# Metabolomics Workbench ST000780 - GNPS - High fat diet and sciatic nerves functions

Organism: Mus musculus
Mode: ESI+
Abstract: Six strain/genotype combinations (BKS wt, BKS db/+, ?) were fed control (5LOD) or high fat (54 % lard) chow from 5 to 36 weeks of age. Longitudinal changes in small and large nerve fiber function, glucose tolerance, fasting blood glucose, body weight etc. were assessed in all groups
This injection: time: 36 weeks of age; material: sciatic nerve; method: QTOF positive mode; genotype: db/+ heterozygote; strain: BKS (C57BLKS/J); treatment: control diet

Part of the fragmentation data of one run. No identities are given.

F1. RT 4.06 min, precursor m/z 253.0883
strong (>30%): 59.0629 116.9681 195.0363
medium (5-30%): 134.9796 253.0901
weak (<5%): 88.9372 114.9519 152.9904

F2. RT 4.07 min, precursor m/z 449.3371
strong (>30%): 59.0626 449.3388
medium (5-30%): 414.3300
weak (<5%): 116.9689 195.0348 255.0201 342.3093 368.3352 388.9674 389.2389 391.2267

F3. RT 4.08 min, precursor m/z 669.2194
strong (>30%): 669.2271
medium (5-30%): 59.0638
weak (<5%): 279.1050 592.4744 617.9843 652.4257

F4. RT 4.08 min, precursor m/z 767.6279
strong (>30%): 483.3530 767.6367
medium (5-30%): 175.1320 233.1789 750.6149
weak (<5%): 117.0898 291.2151 349.2477 573.3998 750.5116

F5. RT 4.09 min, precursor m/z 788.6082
strong (>30%): 788.6147
medium (5-30%): 184.0727 603.5364
weak (<5%): 125.0022 770.6165

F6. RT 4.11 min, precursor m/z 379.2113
strong (>30%): 149.0229 214.9533 280.0965
medium (5-30%): 55.0569 71.0867 116.9634 154.9333 172.9428 195.0355 196.9410 198.9504 212.8976 217.0139 232.9606 239.9763 249.0794 250.0889 256.9669 256.9974 257.9699 258.9412 258.9710 261.1484 272.9743 274.8885 279.0959 318.8935 318.9830 319.0157 319.0346 342.8480 344.2672 362.3303
weak (<5%): 201.0436 318.9678 319.0712

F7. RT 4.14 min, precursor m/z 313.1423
strong (>30%): 91.0553 149.0210 313.1457
medium (5-30%): 59.0622 60.0853 118.0850 119.0906 205.0849 239.0632
weak (<5%): 57.0753 222.1801 296.2303

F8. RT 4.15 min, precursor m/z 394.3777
strong (>30%): 59.0628 394.3801
medium (5-30%): 133.0854 149.0206 150.0246 195.1278 232.9810 293.0059 335.0403 377.3290
weak (<5%): 89.0660 100.1122 146.8764 148.8857 150.0416 151.0326 152.0344 311.0053 334.0245 377.2466

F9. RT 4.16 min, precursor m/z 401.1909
strong (>30%): 401.1942
medium (5-30%): 289.0644 296.9560 383.3100
weak (<5%): 59.0629 88.0754 95.0834 109.1038 141.0504 147.1205 191.1817 195.0355 205.1989 214.9574 236.9447 240.2288 289.0826 301.1427 340.9744 341.2936 341.3167 341.3380 343.0664 343.2246 383.2116 383.3595 384.2650 384.2844

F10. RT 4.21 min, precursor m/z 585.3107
strong (>30%): 195.0360
medium (5-30%): 116.9669 524.9786
weak (<5%): 134.9783 423.2996 479.2711 502.0409

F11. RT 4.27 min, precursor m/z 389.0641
strong (>30%): 116.9682 195.0352
medium (5-30%): 134.9787 371.0532 389.0667
weak (<5%): 152.9893

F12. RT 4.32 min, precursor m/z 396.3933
strong (>30%): 59.0631 149.0231 379.2134
medium (5-30%): 101.0593 249.0682 309.0426 361.1888 379.3261
weak (<5%): 55.0536 59.0746 71.0889 100.1117 113.1256 113.1343 121.0326 195.0423 216.9530 232.9793 249.0822 261.1445 277.0281 316.0095

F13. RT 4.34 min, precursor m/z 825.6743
strong (>30%): 541.3956 808.6431 825.6768
medium (5-30%): 175.1302 233.1727 291.2287
weak (<5%): 117.0900 184.0759 291.2076 349.2582 407.3047 765.4515 765.4905 767.4794 808.6912

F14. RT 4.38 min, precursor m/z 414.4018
strong (>30%): 59.0627 232.9834 233.9877 294.0150 414.3962
medium (5-30%): 88.0787 100.1144 116.9645 146.8715 148.8932 189.0159 271.1563 293.0034 301.1427 302.1437 311.0111 330.9261 353.9382 354.0316 354.2609 397.2669 397.2974 397.3247 397.3451 397.3738
weak (<5%): 83.0855 101.1181 292.0211 292.9864 327.3376 355.9311 396.2900

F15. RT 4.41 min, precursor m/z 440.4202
strong (>30%): 59.0617 381.2988 423.3524
medium (5-30%): 55.0617 89.0607 100.1109 113.1347 149.0206 180.9827 211.0422 259.9393 279.1886 299.2975 352.3428 352.3610 405.2603 405.3555 423.3019 423.4260 440.4160
weak (<5%): 100.1228 175.1437 214.9547 423.3313

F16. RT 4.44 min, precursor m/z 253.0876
strong (>30%): 59.0630 116.9681 195.0357
medium (5-30%): 134.9786 253.0887
weak (<5%): 114.9557

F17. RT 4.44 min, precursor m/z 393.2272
strong (>30%): 149.0233 150.0316 393.2223
medium (5-30%): 59.0635 151.0276 195.0353 272.8832 321.8970 333.0169 335.3099
weak (<5%): 167.0327 272.9333

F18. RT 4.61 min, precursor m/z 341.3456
strong (>30%): 69.0684 126.0972 259.0738 306.3129 324.3270
medium (5-30%): 57.0771 67.0601 70.0723 71.0798 73.0498 77.0372 83.0880 84.0919 96.0941 100.1114 102.0974 111.1154 136.9482 150.1295 152.0586 152.0682 165.0671 229.0501 247.0474 257.2653 267.2667 324.2889 324.3474
weak (<5%): 55.0579 97.1136 122.1047 151.1385 189.1281 228.0952

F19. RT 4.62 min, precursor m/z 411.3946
strong (>30%): 217.0182 338.3424
medium (5-30%): 303.3065 321.3166 411.3973
weak (<5%): 74.0615 149.0268 394.2321

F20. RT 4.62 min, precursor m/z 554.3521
strong (>30%): 217.0181
medium (5-30%): 360.3232 554.3498
weak (<5%): 371.0966 371.1124

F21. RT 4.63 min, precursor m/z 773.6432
strong (>30%): 436.3085 773.6398
medium (5-30%): 184.0720 376.2859 419.3156
weak (<5%): 275.1631 434.9108

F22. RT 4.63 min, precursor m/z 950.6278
strong (>30%): 259.1697 950.6312
medium (5-30%): 803.4731 859.5328 897.5798 915.5953
weak (<5%): 203.1052 527.2998 637.4062 639.4222 747.4109 785.4683 841.5204

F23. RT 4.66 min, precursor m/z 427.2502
strong (>30%): 427.2500
medium (5-30%): 164.9855 179.0013 247.0639
weak (<5%): 88.0765 89.0805 180.9812 194.9952 232.9866 261.0792 263.0582 329.1425 345.1704

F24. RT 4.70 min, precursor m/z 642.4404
strong (>30%): 625.4054 642.4328
medium (5-30%): 119.0857
weak (<5%): 357.2664 369.2316 385.2939 453.3600 487.3400 491.3319 505.3502 625.3038

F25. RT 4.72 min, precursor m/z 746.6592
strong (>30%): 360.3232 409.3282
medium (5-30%): 746.6581

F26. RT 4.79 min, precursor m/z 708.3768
strong (>30%): 708.3742
medium (5-30%): 88.0773 621.3073
weak (<5%): 509.1797 565.2396 706.1187

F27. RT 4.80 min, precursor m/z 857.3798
strong (>30%): 237.0827 672.5046 857.3819
medium (5-30%): 195.0366
weak (<5%): 116.9682 671.5020

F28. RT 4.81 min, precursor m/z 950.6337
strong (>30%): 621.3055 950.6277
medium (5-30%): 259.1705 638.3324 691.3431 709.3550 747.3992 765.4175 821.4772
weak (<5%): 279.1169 313.1453 313.2315 330.2641 335.1760 397.2126 453.1069 471.2329 509.1806 527.2981 543.2897 565.2420 599.3603 640.2810 655.4236 673.5056 803.4609 803.4872 821.5331 859.5261 877.5370 915.6251

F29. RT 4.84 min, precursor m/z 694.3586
strong (>30%): 621.3063
medium (5-30%): 509.1836 565.2483 579.5303 694.3657
weak (<5%): 335.1776 433.1552 453.1199

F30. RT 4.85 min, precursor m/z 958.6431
strong (>30%): 621.3063 958.6375
medium (5-30%): 509.1823 565.2451
weak (<5%): 335.1768

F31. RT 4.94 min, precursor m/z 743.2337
strong (>30%): 743.2326
medium (5-30%): 59.0629 279.1090 453.1255 509.1891 621.3057 628.5408 708.5185
weak (<5%): 123.0935 223.0491 338.2719 341.3040 386.2400 453.1063 494.4044 509.1611 545.4971 563.5110 565.2311 565.2479 602.5368 621.2770 683.2972 683.5204 725.4713 725.5605 725.5785

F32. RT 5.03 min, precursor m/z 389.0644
strong (>30%): 116.9681 195.0356
medium (5-30%): 134.9781 371.0532 389.0646

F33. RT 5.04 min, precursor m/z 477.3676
strong (>30%): 59.0629 477.3687
medium (5-30%): 417.1574
weak (<5%): 195.0348

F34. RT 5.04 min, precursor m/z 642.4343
strong (>30%): 625.3326 625.4092 642.4337
medium (5-30%): 105.0719 119.0505 383.2773 385.2979 505.3419 505.3636
weak (<5%): 121.0667 129.0591 625.3688 625.4400

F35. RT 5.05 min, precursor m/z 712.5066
strong (>30%): 365.2322 523.4647 537.3443
medium (5-30%): 195.0408 273.1923 364.0629 490.3311 507.3364 553.3117 553.3322 553.3556 621.3307 625.4164 695.4594
weak (<5%): 100.1171 133.0916 145.0987 213.1611 241.1711 263.1996 263.2202 291.1889 291.2024 365.1920 508.3414 535.3192 537.3157 652.5184 652.5436 677.4192

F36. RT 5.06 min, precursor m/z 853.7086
strong (>30%): 541.3923 853.7112
medium (5-30%): 175.1323 233.1735 576.5011 836.6798
weak (<5%): 117.0894 291.2138 349.2569 407.3037 575.4979 836.5250

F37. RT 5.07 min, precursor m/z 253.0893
strong (>30%): 59.0628 116.9682 195.0359
medium (5-30%): 134.9779 253.0892
weak (<5%): 114.9519 152.9896

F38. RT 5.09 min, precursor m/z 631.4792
strong (>30%): 631.4770
medium (5-30%): 253.0917 443.3633 555.4060 572.3733 573.4259
weak (<5%): 59.0625 146.9835 195.0417 223.0898 366.3322 426.4149 443.3933 555.4402 571.3022 571.3708 573.4016 596.5275

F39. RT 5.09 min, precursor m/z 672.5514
strong (>30%): 672.5540
medium (5-30%): 414.2952 432.3130 443.3649 555.4081
weak (<5%): 133.1020 149.0700 195.0337 199.1458 253.0837 253.1941 293.2294 307.2521 325.2491 335.2272 353.2361 366.3326 387.2933 396.2880 443.4007 547.0393 555.4692 573.2300 573.4156 573.4333 573.4588 637.4843 637.5110 655.4565 655.4944 655.5414

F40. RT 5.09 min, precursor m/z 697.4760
strong (>30%): 697.4738
weak (<5%): 59.0640 460.4284
